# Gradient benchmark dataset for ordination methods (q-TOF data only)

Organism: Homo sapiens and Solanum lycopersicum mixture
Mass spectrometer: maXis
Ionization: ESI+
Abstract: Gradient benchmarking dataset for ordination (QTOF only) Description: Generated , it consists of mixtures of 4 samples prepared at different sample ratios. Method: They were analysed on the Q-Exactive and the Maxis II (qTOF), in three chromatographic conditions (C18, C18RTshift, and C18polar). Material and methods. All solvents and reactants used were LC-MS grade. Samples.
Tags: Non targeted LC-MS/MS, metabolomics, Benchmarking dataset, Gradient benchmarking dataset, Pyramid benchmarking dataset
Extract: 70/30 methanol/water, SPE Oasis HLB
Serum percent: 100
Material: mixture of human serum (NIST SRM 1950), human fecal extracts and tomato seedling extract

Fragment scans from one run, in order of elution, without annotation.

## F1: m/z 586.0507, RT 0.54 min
intense (over 30%): m/z 558.0159
moderate (10 to 30%): m/z 455.9888 476.0008 559.0196
faint (up to 10%): m/z 329.9527 349.9654 352.9425 393.9717 493.9967 557.9292

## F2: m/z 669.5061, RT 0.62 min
intense (over 30%): m/z 622.0290
moderate (10 to 30%): m/z 540.0027 602.0287 623.0323
faint (up to 10%): m/z 518.0003 539.9337 541.0107 558.0139 603.0194 621.9630

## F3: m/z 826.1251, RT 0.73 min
intense (over 30%): m/z 188.0715 622.0290
moderate (10 to 30%): m/z 205.0963
faint (up to 10%): m/z 146.0591 159.0933 188.0459 189.0791 622.9883 623.0277 644.0099

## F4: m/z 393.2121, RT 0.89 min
intense (over 30%): m/z 393.2087
faint (up to 10%): m/z 255.0677 270.9749 287.9490 307.1304 319.1943 328.1663 329.1840 331.1295 337.2086

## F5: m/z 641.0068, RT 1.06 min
intense (over 30%): m/z 602.0253
moderate (10 to 30%): m/z 393.9736 518.0063 582.0116 603.0238
faint (up to 10%): m/z 538.0214 541.9966 562.0128 617.9631 640.9991

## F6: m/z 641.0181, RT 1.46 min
intense (over 30%): m/z 602.0213
moderate (10 to 30%): m/z 582.0152 603.0308
faint (up to 10%): m/z 193.0066 331.9551 393.9701 455.9908 518.0099 540.0087 562.0190

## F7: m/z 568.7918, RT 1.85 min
intense (over 30%): m/z 110.0712 185.0948 213.0860 227.1163 244.1425 263.1393 310.1371 421.1802 542.3063 543.3071

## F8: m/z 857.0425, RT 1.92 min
intense (over 30%): m/z 110.0721 263.1385
moderate (10 to 30%): m/z 111.0745 186.1272 264.1457 312.1574 351.1790 382.1836 528.2423 622.0270

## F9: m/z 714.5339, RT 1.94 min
intense (over 30%): m/z 110.0714 263.1400
moderate (10 to 30%): m/z 141.1017 186.1222 213.0844 225.0974 264.1397 310.1404 351.1768 464.2214

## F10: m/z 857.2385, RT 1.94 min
intense (over 30%): m/z 110.0708 186.1237 263.1384
moderate (10 to 30%): m/z 141.1044 213.0883 264.1407 350.1483 351.1805 352.1608 415.2037

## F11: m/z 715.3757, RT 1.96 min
intense (over 30%): m/z 110.0723 263.1391
moderate (10 to 30%): m/z 155.0832 186.1236 213.0873 264.1386 310.1399 464.2271 622.0347
faint (up to 10%): m/z 225.0987

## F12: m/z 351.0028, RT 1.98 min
intense (over 30%): m/z 120.0801 146.0594 188.0716
faint (up to 10%): m/z 103.0557 104.0589 121.0858 132.0816 144.0841 189.0733 205.0916

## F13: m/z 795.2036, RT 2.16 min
intense (over 30%): m/z 110.0720 263.1381
moderate (10 to 30%): m/z 310.1387 311.1362 464.2179 792.3413
faint (up to 10%): m/z 264.1445 444.2027 492.2260 528.2406

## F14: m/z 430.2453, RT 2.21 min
intense (over 30%): m/z 216.1222
moderate (10 to 30%): m/z 115.0396 123.1191 159.0673
faint (up to 10%): m/z 99.0411 102.0978 115.0215 176.0930 213.1045 217.1221

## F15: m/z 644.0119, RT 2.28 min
intense (over 30%): m/z 602.0239 644.0082
moderate (10 to 30%): m/z 582.0188 637.9697
faint (up to 10%): m/z 339.2242 455.9888 540.0099 562.0043 603.0394 639.9632

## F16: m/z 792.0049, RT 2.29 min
intense (over 30%): m/z 110.0714 263.1392 792.0023
moderate (10 to 30%): m/z 264.1422 310.1398 311.1362 464.2148 527.7416 577.2757 780.4130

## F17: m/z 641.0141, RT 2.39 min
intense (over 30%): m/z 602.0230
moderate (10 to 30%): m/z 518.0026 582.0193 603.0264
faint (up to 10%): m/z 339.2145 393.9763 540.0109 542.0060 561.9969 637.9626

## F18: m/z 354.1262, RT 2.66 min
intense (over 30%): m/z 210.0360 221.1073 253.0803 354.1289
moderate (10 to 30%): m/z 211.0390 222.1116 279.0911
faint (up to 10%): m/z 254.0563 254.0809 313.2155

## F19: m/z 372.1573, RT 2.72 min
intense (over 30%): m/z 148.0515 176.0820
moderate (10 to 30%): m/z 148.0865 149.0512 177.0862 372.1544
faint (up to 10%): m/z 133.0786 247.9318 274.9280 313.9474

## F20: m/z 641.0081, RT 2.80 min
intense (over 30%): m/z 602.0204
moderate (10 to 30%): m/z 517.9972 603.0298
faint (up to 10%): m/z 337.1999 455.9736 541.9993 562.0008 582.0248 631.0015 637.9869

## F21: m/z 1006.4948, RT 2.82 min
intense (over 30%): m/z 263.1385 395.2323 1006.4833
moderate (10 to 30%): m/z 110.0701 252.1381 367.2386 409.2119 464.2156 563.2917 809.3794

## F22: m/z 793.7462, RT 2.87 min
intense (over 30%): m/z 213.0873 284.1241 339.2047
moderate (10 to 30%): m/z 183.1478 185.0881 203.0646 211.1419 230.1167 514.1821 763.9179

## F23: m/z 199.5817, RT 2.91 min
intense (over 30%): m/z 113.1065 139.0559 159.0246 165.0696 166.0748 177.0583 178.0664 183.0258 187.0225 196.0731

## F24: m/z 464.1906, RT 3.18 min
intense (over 30%): m/z 203.0695 288.1599
moderate (10 to 30%): m/z 137.0591 289.1614
faint (up to 10%): m/z 112.0722 150.0928 204.0775 283.0994 290.1730 339.2220

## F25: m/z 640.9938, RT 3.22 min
intense (over 30%): m/z 602.0192
moderate (10 to 30%): m/z 518.0075 582.0130 603.0291 637.9630
faint (up to 10%): m/z 337.2060 540.0162 579.9514 617.9656 622.0179

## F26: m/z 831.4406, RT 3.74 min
intense (over 30%): m/z 187.1433 215.1349 343.2099
moderate (10 to 30%): m/z 120.0801 217.1367 233.1606 245.1293 254.1588 272.1716 344.2089

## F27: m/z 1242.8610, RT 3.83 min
intense (over 30%): m/z 138.0532 186.0755 204.0862 366.1366
moderate (10 to 30%): m/z 126.0549 144.0647 168.0639 189.0875 205.0894 217.0859

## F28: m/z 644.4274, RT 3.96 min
intense (over 30%): m/z 644.4273
moderate (10 to 30%): m/z 156.0773 254.1492 626.4167 627.4217
faint (up to 10%): m/z 110.0703 339.2187 492.3177 510.3271 602.0204

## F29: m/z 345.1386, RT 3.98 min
intense (over 30%): m/z 166.0786 201.0450
moderate (10 to 30%): m/z 165.0717 202.0493 203.0442
faint (up to 10%): m/z 134.0980 167.0807

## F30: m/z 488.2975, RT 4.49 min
intense (over 30%): m/z 488.2939
moderate (10 to 30%): m/z 229.0849 470.2868
faint (up to 10%): m/z 126.0572 190.9539 197.0645 209.0791 413.2652 452.2655 471.2846
